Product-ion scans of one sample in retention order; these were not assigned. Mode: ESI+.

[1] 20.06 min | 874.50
strong (>30%): 851.463 852.535 854.566 857.547 861.506 864.627 867.542 868.500 870.536 872.477

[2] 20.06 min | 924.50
strong (>30%): 627.527 903.539 906.669 907.670 908.651 909.544 919.532 921.527 922.004 922.642

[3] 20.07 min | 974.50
strong (>30%): 503.316 505.334 519.313 523.281 955.543 957.565 959.694 964.554 969.610 971.555

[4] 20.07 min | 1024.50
strong (>30%): 542.269 546.335 548.344 1000.639 1001.614 1003.434 1011.553 1013.690 1015.631 1019.609

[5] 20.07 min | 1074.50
strong (>30%): 563.208 1051.645 1054.721 1057.703 1062.662 1063.619 1064.584 1065.642 1067.659 1069.648

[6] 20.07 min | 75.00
strong (>30%): 59.048
medium (5-30%): 53.000 60.046 61.038 69.043 70.063 72.077

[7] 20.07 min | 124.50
strong (>30%): 58.064 59.048 59.070 65.037 118.084
medium (5-30%): 72.079 73.063 120.082 121.029 122.096

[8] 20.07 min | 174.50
strong (>30%): 135.043 149.021 158.153
medium (5-30%): 73.065 93.065 135.104 159.069 162.112 163.121 171.145

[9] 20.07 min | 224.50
strong (>30%): 149.024 205.159 220.184
medium (5-30%): 93.070 129.070 150.028 159.069 177.126 206.163 217.108

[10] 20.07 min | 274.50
strong (>30%): 149.024
medium (5-30%): 150.028 205.087 256.302
weak (<5%): 57.070

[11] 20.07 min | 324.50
strong (>30%): 197.927 277.216 281.249 282.251 285.241 299.260 304.303 309.244 321.242
medium (5-30%): 147.080

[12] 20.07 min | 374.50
strong (>30%): 149.022 199.924 331.260 343.259 349.266 351.928 355.259
medium (5-30%): 201.921 323.897 333.275

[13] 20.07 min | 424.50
strong (>30%): 223.170 373.273 375.287 391.291 403.331 409.316 411.320 413.264 413.341 414.345

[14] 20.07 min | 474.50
strong (>30%): 413.342 429.335 431.351 445.330 447.348 449.361 463.340 465.357 466.335 467.351

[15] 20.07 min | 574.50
strong (>30%): 550.383 551.388 552.399 553.398 557.386 559.395 561.412 563.336 567.339 571.336

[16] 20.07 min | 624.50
strong (>30%): 355.070 600.463 601.468 610.182 611.187 611.334 612.179 615.342 621.401 622.400

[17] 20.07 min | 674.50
strong (>30%): 184.074 665.428 666.431
medium (5-30%): 653.434 654.448 655.392 657.394 661.395 663.420 667.439

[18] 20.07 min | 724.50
strong (>30%): 184.072 709.453 713.499 714.498
medium (5-30%): 703.568 704.557 710.452 711.461 715.501 716.500

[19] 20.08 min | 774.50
strong (>30%): 184.074 756.552 758.556
medium (5-30%): 185.076 753.482 757.548 759.557 760.555 768.508 770.521

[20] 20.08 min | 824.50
strong (>30%): 184.072 806.565 807.573 808.568 820.527 821.526 822.527
medium (5-30%): 804.539 805.563 814.559

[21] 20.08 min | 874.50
strong (>30%): 854.573 855.566 856.568 859.555 861.521 864.622 867.538 869.551 870.573 871.523

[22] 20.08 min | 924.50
strong (>30%): 466.326 503.302 527.316 902.565 906.661 907.687 916.477 920.490 921.489 922.651

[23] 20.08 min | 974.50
strong (>30%): 493.313 503.318 525.288 529.354 952.608 959.485 965.640 967.589 968.537 972.550

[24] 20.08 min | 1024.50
strong (>30%): 525.251 543.309 547.246 563.214 575.376 581.267 1007.657 1011.598 1013.618 1020.583

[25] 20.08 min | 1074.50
strong (>30%): 542.245 547.246 563.205 575.276 591.235 1052.612 1055.684 1061.644 1063.574 1065.630

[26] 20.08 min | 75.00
strong (>30%): 59.048
medium (5-30%): 53.002 53.038 58.025 60.047 61.027 65.038 69.043 70.064

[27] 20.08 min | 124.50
strong (>30%): 58.065 59.048 65.039 73.063 118.084
medium (5-30%): 72.079 107.074 108.079 121.027 122.096

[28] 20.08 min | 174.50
strong (>30%): 149.025 158.155
medium (5-30%): 102.093 135.045 151.109 157.092 159.157 162.116 163.040 163.125

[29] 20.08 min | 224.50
strong (>30%): 149.022 205.157 220.181
medium (5-30%): 93.071 129.071 147.116 159.067 163.144 177.056 177.126

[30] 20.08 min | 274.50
strong (>30%): 149.023
medium (5-30%): 150.026 205.086 256.298

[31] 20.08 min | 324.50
strong (>30%): 197.926 277.214 281.245 282.250 299.255 304.298 309.240 321.237
medium (5-30%): 285.241 317.117

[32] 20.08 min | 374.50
strong (>30%): 149.021 199.924 331.263 343.267 349.274 351.930 355.267
medium (5-30%): 313.252 319.265 332.271

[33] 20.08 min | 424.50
strong (>30%): 223.171 331.264 355.265 373.282 387.310 391.282 403.333 405.338 411.326 413.342

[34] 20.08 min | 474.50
strong (>30%): 411.326 413.340 429.337 431.350 445.332 447.347 449.362 463.342 465.354 466.333

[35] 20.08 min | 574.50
strong (>30%): 519.397 550.377 551.379 552.395 555.352 557.371 559.395 561.408 567.338 571.333

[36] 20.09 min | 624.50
strong (>30%): 355.071 600.468 603.404 605.362 610.192 611.185 612.186 619.398 621.404 622.404

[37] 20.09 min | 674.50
strong (>30%): 184.074 665.421
medium (5-30%): 653.436 654.433 655.384 657.365 661.399 662.414 663.421 666.433

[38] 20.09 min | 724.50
strong (>30%): 184.073 709.452 713.499 714.501
medium (5-30%): 654.424 703.578 704.567 706.545 710.466 711.471

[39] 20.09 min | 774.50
strong (>30%): 184.072 756.546 758.562
medium (5-30%): 753.464 757.552 759.568 760.575 766.532 768.532 770.503

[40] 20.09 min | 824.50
strong (>30%): 184.072 804.552 806.568 807.571 820.527 821.524
medium (5-30%): 805.551 808.559 814.552 822.532

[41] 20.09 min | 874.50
strong (>30%): 852.539 853.592 854.545 855.531 857.560 864.626 869.555 870.524 871.550 872.542

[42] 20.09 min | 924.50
strong (>30%): 485.329 487.344 627.533 901.524 906.630 906.672 907.679 908.671 911.501 920.563

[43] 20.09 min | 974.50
strong (>30%): 487.332 503.326 504.317 505.324 525.284 529.331 953.651 963.574 967.654 969.564

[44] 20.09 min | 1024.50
strong (>30%): 541.273 547.227 548.351 577.381 589.323 1001.370 1007.609 1008.442 1012.534 1019.589

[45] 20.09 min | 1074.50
strong (>30%): 548.342 563.221 1054.722 1055.314 1062.641 1063.593 1064.616 1067.587 1067.740 1067.993

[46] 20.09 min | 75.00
strong (>30%): 59.050
medium (5-30%): 53.002 60.048 60.081 61.027 69.044
weak (<5%): 53.040 65.039 70.063 72.046

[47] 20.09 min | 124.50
strong (>30%): 58.065 59.051 65.038 73.066 118.087
medium (5-30%): 59.071 72.081 93.059 109.011 121.029

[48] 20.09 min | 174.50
strong (>30%): 149.024 158.155
medium (5-30%): 102.091 135.044 135.106 158.095 159.156 162.108 163.040 163.129

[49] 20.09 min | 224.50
strong (>30%): 149.023 205.158
medium (5-30%): 93.070 141.000 145.100 159.063 161.129 177.125 219.177 220.181

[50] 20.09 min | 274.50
strong (>30%): 149.022
medium (5-30%): 150.025
weak (<5%): 205.087 256.298

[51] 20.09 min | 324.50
strong (>30%): 197.927 277.213 281.245 282.248 299.256 304.297 309.240 321.233
medium (5-30%): 263.235 285.237

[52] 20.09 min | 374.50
strong (>30%): 149.023 199.926 319.260 331.262 343.265 349.273 351.930 355.270
medium (5-30%): 259.207 332.268

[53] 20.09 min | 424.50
strong (>30%): 223.167 331.265 355.263 373.274 375.290 391.289 401.295 403.332 413.267 413.337

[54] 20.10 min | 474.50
strong (>30%): 411.327 413.341 429.336 431.352 445.332 447.347 449.362 463.341 465.355 466.332

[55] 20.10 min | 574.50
strong (>30%): 519.403 550.377 551.379 552.401 556.439 557.377 559.396 561.412 567.346 571.340

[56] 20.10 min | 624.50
strong (>30%): 355.069 600.465 603.381 605.357 610.182 611.180 612.181 615.347 617.405 621.400

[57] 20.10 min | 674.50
strong (>30%): 184.073 665.424 666.432
medium (5-30%): 653.432 655.396 659.388 661.392 663.409 664.429 667.441

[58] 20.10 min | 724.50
strong (>30%): 184.072 709.452 710.455 713.494 714.507
medium (5-30%): 702.531 703.564 711.480 715.511 716.511

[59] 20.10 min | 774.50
strong (>30%): 184.073 758.566
medium (5-30%): 577.490 753.482 756.538 757.544 758.212 759.576 760.560 771.499

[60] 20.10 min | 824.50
strong (>30%): 184.073 804.554 806.565 807.569 820.530 821.527
medium (5-30%): 761.444 805.561 808.574 814.566

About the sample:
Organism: Homo sapiens
MS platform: TripleTOF 5600+
Clinical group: NASH with hepatocellular carcinoma
Material: serum
Method: SWATH positive mode
Project: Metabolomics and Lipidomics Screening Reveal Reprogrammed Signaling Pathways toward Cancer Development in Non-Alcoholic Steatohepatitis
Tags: NASH, HCC, Cancer, Metabolomics
